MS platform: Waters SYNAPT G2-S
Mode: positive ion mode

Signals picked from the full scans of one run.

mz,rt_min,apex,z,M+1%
438.295,15.83,3.3e3,1,35
343.224,15.83,2.8e3,-,-
241.173,15.83,1.9e3,-,-
403.233,15.83,1.4e3,-,-
359.724,15.83,1.4e3,-,-
448.050,15.83,1.4e3,-,-
240.232,15.92,5.2e3,-,-
343.294,15.92,3.8e3,-,-
352.231,16.03,1.7e3,-,-
309.210,16.18,2.5e3,-,-
572.926,16.18,1.5e3,-,-
191.638,16.19,2.3e3,-,-
570.928,16.19,2.0e3,-,-
513.309,16.21,2.8e3,-,-
449.251,16.21,1.7e3,-,-
223.064,16.21,1.4e3,-,-
351.227,16.23,6.5e3,-,-
343.230,16.23,1.5e3,-,-
306.217,16.26,2.3e3,-,-
310.208,16.26,2.2e3,-,-
571.315,16.26,1.8e3,-,-
332.214,16.26,1.7e3,-,-
499.056,16.27,2.8e3,-,-
446.053,16.27,2.3e3,-,-
324.205,16.33,2.5e3,-,-
447.273,16.33,2.3e3,-,-
531.319,16.40,1.4e3,-,-
365.235,16.44,1.5e3,-,-
353.243,16.45,4.7e3,-,-
228.685,16.49,1.4e3,-,-
724.337,16.56,1.6e4,1,33
301.285,16.59,6.1e3,1,23
240.232,16.59,4.9e3,1,18
546.319,16.59,1.8e3,-,-
571.315,16.66,1.7e3,-,-
503.283,16.67,1.5e3,-,-
546.319,16.67,1.4e3,-,-
432.203,16.84,1.4e3,1,37
444.056,16.87,2.5e3,-,-
146.089,16.87,2.3e3,-,-
